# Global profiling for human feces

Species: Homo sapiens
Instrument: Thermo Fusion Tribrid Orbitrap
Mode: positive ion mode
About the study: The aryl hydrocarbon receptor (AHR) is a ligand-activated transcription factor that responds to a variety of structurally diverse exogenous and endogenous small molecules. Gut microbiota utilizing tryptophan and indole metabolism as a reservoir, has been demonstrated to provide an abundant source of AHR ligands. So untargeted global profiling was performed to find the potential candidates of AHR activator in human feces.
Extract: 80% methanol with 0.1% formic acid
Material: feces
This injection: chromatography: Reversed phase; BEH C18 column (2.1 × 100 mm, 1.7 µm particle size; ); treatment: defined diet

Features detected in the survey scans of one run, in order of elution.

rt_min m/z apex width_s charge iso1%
12.36 325.2526 1.2e5 4 - -
12.36 377.2569 1.1e5 6 - -
12.36 419.3017 8.3e4 4 - -
12.38 421.3174 7.3e5 4 1 26
12.40 100.0141 8.2e4 39 - -
12.42 421.3063 1.9e5 3 - -
12.44 357.2788 6.5e5 6 1 29
12.44 181.1588 1.4e5 3 - -
12.44 163.1482 9.1e4 8 - -
12.44 339.2682 7.3e4 6 - -
12.46 407.3269 8.1e5 3 1 25
12.48 431.3156 9.6e4 6 - -
12.49 413.3050 1.1e5 6 - -
12.49 484.3634 9.5e4 5 - -
12.55 257.2263 1.2e5 6 - -
12.57 413.2662 9.4e5 4 1 23
12.57 403.2955 8.3e5 5 1 26
12.57 327.2682 3.6e5 6 - -
12.57 145.1013 3.2e5 6 - -
12.57 421.3061 2.6e5 5 - -
12.57 429.2402 2.2e5 4 - -
12.57 235.6136 2.2e5 4 - -
12.57 201.1638 2.1e5 5 - -
12.57 235.6325 1.8e5 4 - -
12.57 215.1794 1.7e5 4 - -
12.57 245.1536 1.5e5 6 - -
12.57 443.2880 1.5e5 5 - -
12.57 199.1482 1.4e5 5 - -
12.57 259.1692 1.3e5 4 - -
12.57 161.1326 1.2e5 23 - -
12.57 159.1169 1.2e5 6 - -
12.57 261.1848 7.2e4 5 - -
12.57 115.0544 6.9e4 8 - -
12.61 325.2526 8.8e5 5 - -
12.61 353.2475 6.4e5 5 - -
12.61 407.2987 2.3e5 4 - -
12.65 100.0140 7.6e4 17 - -
12.67 165.0911 1.7e5 6 - -
12.67 461.2898 1.1e5 6 - -
12.67 457.3313 9.7e4 5 - -
12.67 321.2425 7.5e4 28 - -
12.73 415.2116 6.1e5 6 1 28
12.73 119.0857 3.0e5 6 - -
12.73 395.2945 9.6e4 6 - -
12.73 431.3156 8.9e4 10 - -
12.75 297.2424 2.6e5 6 - -
12.75 279.2318 2.5e5 7 1 19
12.75 460.2695 1.3e5 5 - -
12.76 421.3173 2.8e5 10 - -
12.76 195.1016 8.4e4 11 - -
12.78 409.2947 7.3e4 11 - -
12.80 100.0141 1.1e5 11 - -
12.85 415.2115 6.7e5 4 - -
12.85 317.2110 4.9e5 4 - -
12.85 299.2005 1.4e5 7 - -
12.85 235.1328 1.1e5 5 - -
12.85 616.1769 8.8e4 19 1 43
12.85 519.3297 7.6e4 31 - -
12.85 221.1172 7.1e4 6 - -
12.89 91.0089 2.0e5 33 - -
12.93 277.1798 3.8e5 3 - -
12.95 295.2267 9.5e5 5 1 15
12.95 335.2191 2.5e5 5 - -
12.95 313.2373 1.9e5 7 - -
12.95 277.2162 1.8e5 8 - -
12.95 178.2796 7.9e4 45 - -
13.00 415.2115 5.9e5 9 1 29
13.00 460.2694 1.2e5 5 - -
13.00 437.1934 9.6e4 7 - -
13.00 453.1674 6.9e4 9 - -
13.06 408.3108 5.0e5 5 - -
13.08 339.2682 2.7e5 4 - -
13.08 92.0064 8.4e4 61 - -
13.08 375.2895 7.4e4 5 - -
13.08 215.1795 7.0e4 7 - -
13.12 335.2191 1.5e5 6 - -
13.16 463.3054 2.6e5 4 1 24
13.19 100.0141 1.4e5 24 - -
13.19 130.1592 9.8e4 61 - -
13.21 385.3465 8.4e4 34 - -
13.23 91.0088 2.0e5 9 - -
13.23 92.0061 8.1e4 24 - -
13.27 282.2216 7.6e4 51 - -
13.41 91.0089 2.4e5 14 - -
13.45 92.0065 8.6e4 9 - -
13.50 357.2788 5.3e5 6 1 27
13.52 124.0871 9.7e5 57 - -
13.52 303.2319 2.4e5 4 1 20
13.56 91.0088 2.5e5 9 - -
13.64 124.0871 1.2e6 64 - -
13.64 221.1172 1.1e5 5 - -
13.69 452.3219 7.9e5 4 1 22
13.69 457.2774 1.6e5 4 - -
13.69 317.1958 1.4e5 4 - -
13.69 480.3533 1.2e5 4 - -
13.69 435.2953 9.9e4 4 - -
13.80 99.5125 1.3e6 6 - -
13.80 118.0865 1.2e6 9 - -
13.80 130.0865 1.1e6 10 - -
13.80 91.0088 2.9e5 10 - -
13.80 559.3929 2.0e5 3 2 64
13.80 581.4060 1.4e5 5 - -
13.82 515.3666 3.1e5 4 2 56
13.82 537.3798 3.0e5 4 2 62
13.82 506.8533 8.4e4 3 - -
13.84 493.3535 3.5e5 4 2 46
13.84 484.8403 9.5e4 4 - -
13.86 471.3404 1.9e5 4 2 43
13.86 449.3273 1.1e5 4 - -
13.88 91.0089 2.9e5 9 - -
13.97 86.0967 9.1e5 8 - -
13.97 116.0708 8.5e5 20 - -
14.02 91.0089 3.0e5 13 - -
14.08 118.0864 1.2e6 17 - -
14.13 86.0967 8.7e5 10 - -
14.17 99.5125 1.3e6 5 - -
14.23 91.0088 2.5e5 5 - -
14.28 116.0708 8.4e5 12 - -
14.34 124.0396 1.4e6 6 - -
14.34 99.5126 1.2e6 6 - -
14.36 118.0865 1.2e6 6 - -
14.37 116.0708 8.5e5 15 - -
14.37 114.0664 6.3e5 27 - -
14.41 91.0088 2.9e5 10 - -
14.44 118.0864 1.2e6 14 - -
14.52 91.0088 2.9e5 8 - -
14.59 118.0865 1.1e6 7 - -
14.64 130.0865 1.2e6 9 - -
14.64 86.0967 8.3e5 8 - -
14.68 99.5125 1.3e6 4 - -
14.86 124.0871 1.2e6 16 - -
14.86 86.0967 1.1e6 16 - -
14.86 116.0708 1.1e6 27 - -
14.86 84.0810 8.0e5 42 - -
14.86 114.0664 7.9e5 27 - -
14.86 140.0707 1.4e5 53 - -
14.86 178.2798 8.9e4 4 - -
14.88 99.5125 1.3e6 5 - -
14.88 91.0089 2.9e5 35 - -
14.92 130.0865 1.1e6 7 - -
14.97 130.0864 1.2e6 8 - -
14.97 124.0871 8.7e5 10 - -
15.03 124.0396 1.3e6 7 - -
15.07 99.5125 1.3e6 7 - -
15.07 130.0865 1.1e6 7 - -
15.09 118.0865 1.1e6 7 - -
15.09 86.0967 8.1e5 7 - -
15.26 91.0089 3.2e5 23 - -
15.30 202.0777 2.1e5 7 - -
15.30 92.0065 1.3e5 141 - -
15.30 178.2794 7.0e4 11 - -
15.48 86.0967 1.2e6 31 - -
15.48 124.0871 1.2e6 28 - -
15.48 116.0708 1.2e6 37 - -
15.48 82.5374 4.9e5 17 - -
15.48 88.0045 1.6e5 8 - -
15.48 98.5123 1.5e5 4 - -
15.48 85.0763 1.3e5 4 - -
15.48 178.2805 1.1e5 4 - -
15.48 79.0181 1.0e5 5 - -
15.48 98.0715 9.5e4 5 - -
15.48 98.0138 8.5e4 4 - -
15.48 176.0918 8.1e4 5 - -
15.48 267.1275 8.1e4 5 - -
15.48 101.0118 7.7e4 5 - -
15.63 91.0089 2.9e5 16 - -
15.65 130.0865 1.1e6 5 - -
15.72 116.0708 1.1e6 6 - -
15.75 84.0810 8.5e5 11 - -
15.75 140.0707 1.9e5 49 - -
15.75 98.5123 1.8e5 11 - -
15.75 178.2793 1.0e5 8 - -
15.77 116.0708 1.3e6 15 - -
15.77 282.2217 8.9e4 12 - -
15.77 83.0377 8.6e4 12 - -
15.77 101.0117 8.4e4 8 - -
15.79 100.5102 1.1e6 9 - -
15.79 101.5090 1.6e5 12 - -
15.79 102.1279 1.5e5 16 - -
15.79 98.0138 8.8e4 11 - -
15.79 123.0919 8.7e4 29 - -
15.81 86.0967 1.2e6 22 - -
15.81 110.0602 4.7e5 36 - -
15.81 140.9958 1.5e5 76 - -
15.81 79.0181 1.1e5 12 - -
15.81 83.5361 9.4e4 10 - -
15.81 186.9810 9.1e4 13 - -
15.81 151.0615 7.3e4 15 - -
15.81 211.1077 7.0e4 12 - -
15.83 113.0347 7.0e5 97 - -
15.83 202.0777 2.0e5 11 - -
15.83 140.0707 1.8e5 34 - -
15.83 81.0450 1.2e5 21 - -
15.83 385.3465 7.0e4 13 - -
15.86 98.0715 1.6e5 7 - -
15.86 376.2594 1.5e5 12 1 22
15.86 85.0763 1.1e5 7 - -
15.86 269.1747 7.5e4 12 - -
15.86 383.3309 7.2e4 12 - -
15.98 91.0088 2.7e5 13 - -
16.01 124.0395 1.3e6 4 - -
16.01 86.0967 7.5e5 9 - -
16.01 92.0065 1.1e5 36 - -
16.34 91.0088 2.9e5 11 - -
16.36 86.0967 1.3e6 63 - -
16.36 116.0708 1.2e6 28 - -
16.36 84.0810 9.4e5 53 - -
16.36 383.3308 7.0e4 13 - -
16.36 228.1231 6.9e4 14 - -
16.38 140.0707 1.7e5 14 - -
16.40 100.0141 1.8e5 10 - -
16.43 124.0871 1.3e6 19 - -
16.43 100.5102 1.1e6 16 - -
16.43 376.2594 1.4e5 13 - -
16.43 178.2796 1.2e5 13 - -
16.43 243.8842 6.9e4 13 - -
16.45 139.9880 5.2e5 221 - -
16.45 98.0715 7.4e4 14 - -
16.47 98.5123 1.9e5 14 1 14
16.47 79.9969 1.0e5 65 - -
16.49 98.0138 9.2e4 14 - -
16.49 89.0022 8.7e4 14 - -
16.49 126.0663 8.5e4 72 - -
16.49 83.5361 8.2e4 14 - -
16.60 91.0089 3.1e5 25 - -
16.62 92.0065 1.3e5 25 - -
16.63 376.2595 1.5e5 29 - -
16.63 267.1274 7.5e4 29 - -
16.67 369.3516 8.9e5 29 1 30
16.67 140.0707 1.8e5 12 - -
16.69 101.0599 5.3e5 21 - -
16.69 202.0777 2.1e5 27 - -
16.69 100.1123 1.8e5 32 - -
16.69 178.2796 1.3e5 9 - -
16.69 157.1336 1.3e5 30 - -
16.69 133.9748 1.1e5 28 - -
16.69 269.1747 8.0e4 30 - -
16.71 116.0708 1.2e6 29 - -
16.74 110.0602 5.0e5 54 - -
16.76 383.3308 7.4e4 28 1 35
16.80 385.3465 7.6e4 29 - -
16.81 84.0810 8.7e5 15 - -
16.81 98.0967 2.2e5 380 - -
16.83 139.9880 4.9e5 40 - -
16.83 145.9546 9.3e4 58 - -
16.83 142.9913 7.3e4 36 - -
16.85 91.0088 3.0e5 10 - -
16.85 92.0057 1.1e5 27 - -
16.87 140.0707 1.9e5 20 - -
16.87 178.2811 1.1e5 12 - -
16.98 98.0138 9.6e4 28 - -
17.02 247.1665 1.1e5 6 - -
17.02 144.0769 9.5e4 35 - -
17.03 101.0118 1.0e5 30 - -
17.09 99.5126 1.2e6 10 - -
17.25 118.0865 1.1e6 6 - -
17.31 116.0708 1.1e6 15 - -
17.31 140.0707 1.6e5 10 - -
17.33 91.0088 2.8e5 13 - -
17.35 267.1274 8.2e4 20 - -
17.35 188.1281 7.1e4 21 - -
17.38 81.5208 4.7e5 235 - -
17.38 98.0138 9.4e4 20 - -
17.40 369.3515 7.2e5 20 - -
17.40 100.0141 2.2e5 20 - -
17.40 92.0065 1.3e5 32 - -
17.40 269.1747 7.5e4 20 - -
17.40 193.1223 7.3e4 20 - -
17.42 140.0820 1.3e5 15 - -
17.42 125.0904 9.9e4 27 - -
17.42 282.2216 8.4e4 20 - -
17.44 101.0599 5.3e5 81 - -
17.44 83.0606 2.4e5 20 - -
17.44 140.0707 2.1e5 9 - -
17.44 98.5123 1.9e5 20 - -
17.44 98.0715 1.1e5 6 - -
17.46 84.0810 9.0e5 38 - -
17.46 176.1056 1.6e5 23 - -
17.46 110.0715 1.3e5 29 - -
17.48 116.0708 1.1e6 27 - -
17.50 100.5102 1.1e6 24 - -
17.50 247.1665 1.0e5 20 - -
17.50 83.0377 7.2e4 20 - -
17.52 110.0602 5.4e5 22 - -
17.52 202.0777 2.3e5 20 - -
17.52 370.3548 2.3e5 20 - -
17.52 178.2798 1.4e5 14 - -
17.52 92.0064 1.0e5 10 - -
17.52 92.0371 7.7e4 25 - -
17.54 101.0118 7.6e4 11 - -
17.58 89.5070 4.2e5 35 - -
17.60 376.2594 1.4e5 20 - -
17.60 112.1123 1.4e5 241 - -
17.60 85.0763 8.9e4 6 - -
17.63 92.0066 1.1e5 20 - -
17.65 91.0089 2.6e5 30 - -
17.67 89.5070 4.4e5 10 1 9
17.77 114.0664 1.0e6 224 - -
17.77 97.0762 1.3e5 41 - -
17.77 89.0022 7.1e4 41 - -
17.79 140.0932 6.7e5 72 - -
17.79 385.3464 9.2e4 41 - -
17.79 101.0117 8.3e4 8 - -
17.81 89.5070 4.4e5 9 - -
17.83 140.0707 1.9e5 5 - -
17.85 85.0763 9.3e4 11 - -
17.85 148.0605 8.4e4 43 - -
17.90 178.2808 1.0e5 8 - -
17.94 92.0065 9.4e4 4 - -
17.98 140.0707 1.7e5 9 - -
18.02 202.0777 2.6e5 41 - -
18.02 98.0138 1.2e5 41 - -
18.04 128.0708 4.9e5 43 - -
18.07 91.0089 2.8e5 18 - -
18.09 100.5102 1.1e6 30 - -
18.09 140.0932 6.9e5 16 - -
18.09 79.0181 1.1e5 43 - -
18.09 215.1026 9.1e4 41 - -
18.09 92.0064 8.9e4 8 - -
18.11 140.0707 1.6e5 5 - -
18.11 239.1489 8.4e4 41 - -
18.11 267.1274 7.2e4 42 - -
18.13 166.0976 1.3e5 43 - -
18.16 130.1089 1.1e6 225 - -
18.16 101.0711 4.9e5 267 1 6
18.16 144.9823 4.5e5 43 - -
18.16 184.9856 2.7e5 43 - -
18.16 140.0707 2.1e5 18 - -
18.16 376.2595 2.0e5 8 - -
18.16 146.9805 1.8e5 43 - -
18.16 85.0399 1.5e5 50 - -
18.16 247.1665 1.2e5 21 - -
18.16 165.1136 9.1e4 40 - -
18.16 199.1805 7.0e4 42 - -
18.18 84.0810 8.8e5 19 - -
18.18 176.1056 2.8e5 5 - -
18.18 171.1493 2.4e5 163 - -
18.18 101.5090 1.9e5 41 - -
18.18 178.2795 1.2e5 18 - -
18.20 99.0555 2.6e5 372 - -
18.20 92.0065 9.9e4 7 - -
18.24 91.0088 2.1e5 5 - -
18.24 98.5123 1.8e5 41 - -
18.26 84.0810 8.4e5 6 - -
18.26 185.1649 8.5e4 41 - -
18.31 116.0708 1.2e6 58 - -
18.31 125.0823 1.3e5 43 - -
18.31 383.3308 8.0e4 41 - -
18.31 283.1751 7.2e4 41 - -
18.39 98.0715 1.3e5 8 - -
18.39 167.0929 8.6e4 42 - -
18.52 140.0707 1.2e5 19 - -
18.83 130.0864 1.1e6 10 - -
18.87 124.0395 1.3e6 4 - -
18.89 81.5208 1.3e6 6 - -
18.92 90.5261 1.1e6 4 - -
18.94 125.9864 1.3e6 4 - -
18.94 79.0181 1.1e6 5 - -
18.94 84.9599 8.7e5 4 - -
18.94 91.0089 5.4e5 24 - -
18.94 92.5037 4.1e5 29 - -
18.94 92.0065 2.0e5 20 - -
18.94 117.9597 1.9e5 28 - -
18.94 112.0182 1.4e5 31 - -
18.94 92.0051 1.3e5 20 - -
18.96 89.0086 9.1e5 7 - -
18.96 97.9915 5.0e5 5 - -
18.96 91.0062 2.4e5 17 - -
18.98 202.0775 2.5e5 5 - -
18.98 133.9748 1.2e5 9 - -
19.00 82.5373 1.0e6 12 - -
19.00 139.9880 5.2e5 103 1 7
19.00 111.0204 4.0e5 39 - -
19.00 82.0140 3.3e5 16 - -
19.00 178.2792 1.9e5 9 - -
19.00 123.0405 1.4e5 21 - -
19.00 83.5361 1.4e5 12 - -
19.00 138.9802 1.1e5 21 - -
19.00 151.0353 1.1e5 16 - -
19.00 158.9613 8.8e4 5 - -
19.00 101.0117 8.1e4 14 - -
19.00 83.0390 7.8e4 9 - -
19.02 116.0708 1.0e6 45 - -
19.02 102.0341 6.6e5 13 - -
19.02 255.9441 6.3e5 16 - -
19.02 115.9643 5.6e5 27 - -
19.02 91.0278 5.0e5 19 - -
19.02 99.5314 3.5e5 17 - -
19.02 282.9050 2.5e5 15 - -
19.02 143.9591 2.5e5 20 - -
19.02 98.0138 2.5e5 10 - -
19.02 88.0234 2.4e5 17 - -
19.02 79.5198 2.1e5 19 - -
19.02 232.9282 2.0e5 14 - -
19.02 140.9618 1.9e5 21 - -
19.02 178.2807 1.9e5 13 - -
19.02 239.9666 1.6e5 11 - -
19.02 247.1665 1.5e5 19 - -
19.02 370.3549 1.4e5 23 - -
19.02 81.0146 1.4e5 5 - -
